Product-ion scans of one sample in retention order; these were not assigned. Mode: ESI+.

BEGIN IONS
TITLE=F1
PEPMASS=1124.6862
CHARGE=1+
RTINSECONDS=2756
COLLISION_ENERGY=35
994.6200 8
995.6351 6
1038.6746 4
1065.6270 100
1066.6243 100
1095.6694 4
1105.6475 24
1106.6506 23
END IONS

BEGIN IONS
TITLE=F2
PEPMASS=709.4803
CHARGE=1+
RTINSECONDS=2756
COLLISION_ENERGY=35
579.2265 5
596.9505 20
597.6066 100
END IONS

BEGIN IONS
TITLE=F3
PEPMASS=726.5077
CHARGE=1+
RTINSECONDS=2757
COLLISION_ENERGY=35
336.3014 7
371.2961 27
432.3280 60
466.1871 72
539.6429 33
597.8388 31
612.5852 25
614.4960 38
628.3635 100
655.4144 37
686.4625 26
707.5800 18
708.3928 25
END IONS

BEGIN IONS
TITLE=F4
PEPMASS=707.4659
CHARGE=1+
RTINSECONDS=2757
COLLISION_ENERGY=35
595.4628 100
613.6478 5
689.5428 5
END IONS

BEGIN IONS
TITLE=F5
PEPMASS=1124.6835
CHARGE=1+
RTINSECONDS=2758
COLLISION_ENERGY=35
994.5667 4
995.6305 7
1065.6335 56
1066.6401 100
1096.5903 4
1105.7794 15
1106.6929 23
END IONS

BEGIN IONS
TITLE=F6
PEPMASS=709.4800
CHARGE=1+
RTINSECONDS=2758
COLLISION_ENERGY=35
596.5712 5
597.5748 100
END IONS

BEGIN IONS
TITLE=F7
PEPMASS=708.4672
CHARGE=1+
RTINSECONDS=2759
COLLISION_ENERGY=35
499.4135 5
595.6528 56
596.5550 100
613.8189 4
614.5281 10
689.3636 7
690.3897 12
691.2712 5
END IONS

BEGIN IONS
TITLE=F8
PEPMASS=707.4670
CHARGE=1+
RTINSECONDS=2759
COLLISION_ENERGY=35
521.4814 5
595.5192 100
613.4770 7
END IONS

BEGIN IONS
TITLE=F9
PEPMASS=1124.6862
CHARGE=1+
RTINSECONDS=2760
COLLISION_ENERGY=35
994.6262 8
995.6091 7
1038.6727 4
1065.6735 93
1066.6322 100
1095.6129 4
1105.6599 21
1106.6250 27
END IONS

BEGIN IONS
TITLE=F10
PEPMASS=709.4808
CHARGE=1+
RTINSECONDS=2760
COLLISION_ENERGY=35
596.8866 13
597.5267 100
END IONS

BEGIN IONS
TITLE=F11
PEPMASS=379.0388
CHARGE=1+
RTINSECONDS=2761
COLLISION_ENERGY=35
309.9989 33
310.9756 100
END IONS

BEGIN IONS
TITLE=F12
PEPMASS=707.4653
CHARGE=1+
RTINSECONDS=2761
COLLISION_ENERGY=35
539.3550 4
577.4793 4
594.8762 9
595.5546 100
END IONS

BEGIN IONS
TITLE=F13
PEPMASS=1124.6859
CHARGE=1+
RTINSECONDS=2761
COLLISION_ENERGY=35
994.5688 6
995.6378 7
1065.6486 70
1066.6355 100
1105.7101 15
1106.6383 23
END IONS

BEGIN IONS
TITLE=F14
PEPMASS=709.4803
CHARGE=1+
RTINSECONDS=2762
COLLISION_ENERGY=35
596.9229 19
597.5961 100
END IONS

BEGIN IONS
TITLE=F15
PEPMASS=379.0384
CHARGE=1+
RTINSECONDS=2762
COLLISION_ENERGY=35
310.0526 41
310.9583 100
END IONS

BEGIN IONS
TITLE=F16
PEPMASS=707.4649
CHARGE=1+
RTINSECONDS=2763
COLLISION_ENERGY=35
595.4324 100
613.3267 4
END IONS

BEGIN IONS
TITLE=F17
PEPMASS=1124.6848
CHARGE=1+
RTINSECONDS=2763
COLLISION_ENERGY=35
994.5587 7
995.6045 7
1038.7405 4
1065.6677 89
1066.6389 100
1105.6024 18
1106.5945 26
END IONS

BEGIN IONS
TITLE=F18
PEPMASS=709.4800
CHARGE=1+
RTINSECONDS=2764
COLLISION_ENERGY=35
596.5587 16
597.4709 100
691.2322 6
END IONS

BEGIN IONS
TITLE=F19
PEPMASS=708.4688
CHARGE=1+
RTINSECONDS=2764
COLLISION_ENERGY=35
449.3372 4
500.3639 5
522.6370 5
595.4102 31
596.5159 100
614.5180 6
673.7047 6
END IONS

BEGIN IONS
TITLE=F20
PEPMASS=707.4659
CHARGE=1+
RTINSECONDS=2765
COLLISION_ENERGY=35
595.4539 100
613.5697 4
END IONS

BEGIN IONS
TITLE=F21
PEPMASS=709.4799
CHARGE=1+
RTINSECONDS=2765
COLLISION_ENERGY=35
597.4102 100
END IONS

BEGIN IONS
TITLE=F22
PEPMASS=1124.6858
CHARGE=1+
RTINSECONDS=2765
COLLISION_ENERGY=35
994.5554 7
995.5901 7
1037.6210 4
1065.6447 89
1066.6011 100
1105.6282 21
1106.5962 25
END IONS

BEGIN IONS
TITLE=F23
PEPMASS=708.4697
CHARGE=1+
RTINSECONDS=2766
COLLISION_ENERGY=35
521.5847 7
522.6727 6
595.5373 57
596.4686 100
610.5543 5
613.5508 7
614.6435 6
690.3091 8
END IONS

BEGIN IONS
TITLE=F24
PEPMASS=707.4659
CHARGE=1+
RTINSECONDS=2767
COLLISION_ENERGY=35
595.4297 100
613.5125 5
END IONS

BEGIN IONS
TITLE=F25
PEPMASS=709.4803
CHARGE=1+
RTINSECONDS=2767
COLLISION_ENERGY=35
596.6588 14
597.4605 100
END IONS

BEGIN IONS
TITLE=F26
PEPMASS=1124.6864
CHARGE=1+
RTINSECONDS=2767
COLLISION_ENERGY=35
994.6273 7
995.6619 6
1038.6857 4
1065.6643 100
1066.6411 100
1096.5996 4
1105.6047 20
1106.6199 26
END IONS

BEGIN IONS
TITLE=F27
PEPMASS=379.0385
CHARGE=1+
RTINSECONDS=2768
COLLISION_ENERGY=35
310.0742 46
310.9758 100
END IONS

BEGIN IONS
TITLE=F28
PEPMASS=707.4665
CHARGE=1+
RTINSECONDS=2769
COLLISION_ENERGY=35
521.5553 5
595.5789 100
END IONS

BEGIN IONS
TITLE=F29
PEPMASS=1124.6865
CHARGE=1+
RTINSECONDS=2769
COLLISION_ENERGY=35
995.5714 9
1038.6501 4
1065.7384 44
1066.6425 100
1105.7883 11
1106.6560 28
END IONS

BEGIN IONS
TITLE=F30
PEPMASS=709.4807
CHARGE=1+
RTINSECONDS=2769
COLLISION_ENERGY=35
597.3990 100
END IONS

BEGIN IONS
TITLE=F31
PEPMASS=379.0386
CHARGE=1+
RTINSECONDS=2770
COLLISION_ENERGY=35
310.0582 41
311.0425 100
END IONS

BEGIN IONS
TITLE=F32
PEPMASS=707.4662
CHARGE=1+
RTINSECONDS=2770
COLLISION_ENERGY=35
594.8975 8
595.5300 100
613.6031 8
END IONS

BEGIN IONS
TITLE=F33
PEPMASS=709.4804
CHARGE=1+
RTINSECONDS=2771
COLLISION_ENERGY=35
360.7166 4
579.4598 4
595.4201 6
596.6481 21
597.5623 100
611.5602 7
691.2096 11
END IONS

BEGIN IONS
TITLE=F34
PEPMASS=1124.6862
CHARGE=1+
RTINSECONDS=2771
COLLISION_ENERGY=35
995.6685 6
1065.6375 40
1066.6278 100
1096.6405 4
1105.8604 9
1106.7083 22
END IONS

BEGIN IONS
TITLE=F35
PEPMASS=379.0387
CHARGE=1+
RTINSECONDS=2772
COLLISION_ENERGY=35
309.9869 33
310.9807 100
END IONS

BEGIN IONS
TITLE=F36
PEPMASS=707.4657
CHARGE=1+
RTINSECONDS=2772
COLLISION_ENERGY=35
595.5168 100
613.4515 4
END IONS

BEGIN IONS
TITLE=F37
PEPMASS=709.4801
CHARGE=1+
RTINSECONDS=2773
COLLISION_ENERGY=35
596.8846 21
597.5004 100
END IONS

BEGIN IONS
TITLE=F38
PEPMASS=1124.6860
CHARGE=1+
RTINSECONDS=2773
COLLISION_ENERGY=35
994.5913 4
995.6709 7
1065.6117 71
1066.5968 100
1105.6471 15
1106.6147 24
END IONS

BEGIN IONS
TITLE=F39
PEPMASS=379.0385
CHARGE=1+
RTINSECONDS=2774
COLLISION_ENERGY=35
310.0372 37
310.9743 100
END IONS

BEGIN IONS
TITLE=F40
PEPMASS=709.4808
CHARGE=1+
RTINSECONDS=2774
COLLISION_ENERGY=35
597.0159 25
597.6263 100
END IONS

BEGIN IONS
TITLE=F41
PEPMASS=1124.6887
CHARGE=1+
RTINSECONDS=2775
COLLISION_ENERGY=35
994.5883 5
995.6713 8
1065.6422 54
1066.6047 100
1096.6436 4
1105.8302 17
1106.6588 22
END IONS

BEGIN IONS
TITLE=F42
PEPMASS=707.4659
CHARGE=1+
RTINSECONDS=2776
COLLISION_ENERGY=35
595.5138 100
613.5891 5
END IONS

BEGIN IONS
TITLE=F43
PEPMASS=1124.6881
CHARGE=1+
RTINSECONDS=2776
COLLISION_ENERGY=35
994.6584 5
995.6254 8
1065.6477 55
1066.6555 100
1105.6282 12
1106.6475 24
END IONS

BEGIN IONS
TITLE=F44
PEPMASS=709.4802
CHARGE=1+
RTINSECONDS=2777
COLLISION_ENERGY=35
597.4946 100
611.4533 4
691.3474 7
END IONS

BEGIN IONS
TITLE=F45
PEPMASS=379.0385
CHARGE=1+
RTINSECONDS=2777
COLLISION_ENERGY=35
309.9947 29
310.9907 100
END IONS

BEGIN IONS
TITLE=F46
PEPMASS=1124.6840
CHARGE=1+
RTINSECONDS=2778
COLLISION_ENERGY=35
994.5730 5
995.6022 8
1065.6184 55
1066.6207 100
1105.6614 13
1106.6587 24
END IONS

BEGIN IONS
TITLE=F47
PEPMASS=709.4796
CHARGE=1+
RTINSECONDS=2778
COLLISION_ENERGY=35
596.5982 26
597.5231 100
611.4232 7
691.4068 5
END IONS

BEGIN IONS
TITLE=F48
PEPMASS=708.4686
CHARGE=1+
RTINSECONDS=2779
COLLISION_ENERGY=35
521.6198 8
595.4164 53
596.4302 100
614.5350 9
690.2697 4
END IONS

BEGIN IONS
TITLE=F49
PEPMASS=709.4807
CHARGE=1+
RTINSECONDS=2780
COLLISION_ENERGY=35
597.4377 100
691.2983 5
END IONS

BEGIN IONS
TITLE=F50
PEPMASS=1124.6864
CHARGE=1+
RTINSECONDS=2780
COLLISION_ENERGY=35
994.5334 6
995.5919 7
1065.6215 89
1066.6102 100
1105.6229 19
1106.6556 25
END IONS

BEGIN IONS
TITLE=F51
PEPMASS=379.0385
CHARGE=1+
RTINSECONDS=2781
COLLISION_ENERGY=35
309.9902 31
310.9615 100
END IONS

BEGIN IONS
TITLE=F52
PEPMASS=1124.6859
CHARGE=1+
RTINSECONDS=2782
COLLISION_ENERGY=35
994.6489 4
995.6782 6
1065.6396 75
1066.5991 100
1105.7213 16
1106.6670 24
END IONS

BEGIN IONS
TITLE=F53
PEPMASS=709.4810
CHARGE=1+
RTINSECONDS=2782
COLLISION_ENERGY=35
595.7628 4
596.6776 24
597.5691 100
611.5045 10
691.4874 7
END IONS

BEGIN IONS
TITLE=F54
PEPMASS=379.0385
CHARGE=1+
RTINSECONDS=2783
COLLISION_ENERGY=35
309.9580 30
310.9521 100
END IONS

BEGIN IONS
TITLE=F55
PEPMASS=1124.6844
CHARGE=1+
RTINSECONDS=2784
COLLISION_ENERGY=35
994.5802 6
995.6780 7
1065.6062 100
1066.6024 97
1095.6147 4
1105.6819 24
1106.6216 24
END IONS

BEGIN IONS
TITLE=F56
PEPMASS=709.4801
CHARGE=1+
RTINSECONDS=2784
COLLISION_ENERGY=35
597.4714 100
END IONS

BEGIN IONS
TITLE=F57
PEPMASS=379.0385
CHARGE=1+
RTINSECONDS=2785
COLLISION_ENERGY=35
310.0015 33
310.9853 100
END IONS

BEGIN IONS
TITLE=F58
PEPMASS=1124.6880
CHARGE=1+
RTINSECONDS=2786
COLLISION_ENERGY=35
994.5306 7
995.5538 7
1065.6537 91
1066.6062 100
1105.7004 21
1106.6714 26
END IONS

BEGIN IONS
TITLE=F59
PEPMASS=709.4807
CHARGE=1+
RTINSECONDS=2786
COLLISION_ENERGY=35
596.8484 18
597.6124 100
END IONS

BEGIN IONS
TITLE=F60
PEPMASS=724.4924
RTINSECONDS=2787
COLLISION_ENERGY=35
249.3082 17
354.4044 46
445.3470 46
467.2743 37
482.3392 71
524.5247 26
544.3989 21
606.2036 24
612.6551 19
626.8468 40
639.3173 100
647.4832 29
664.3204 62
693.2037 32
END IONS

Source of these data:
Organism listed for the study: Brassica oleracea var. capitata
Acquired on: LTQ-FT (Thermo Fisher Scientific)
Sample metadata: cultivar: Kinkei201gou; tissue: leaf; organism: Brassica oleracea var. capitata
Dataset: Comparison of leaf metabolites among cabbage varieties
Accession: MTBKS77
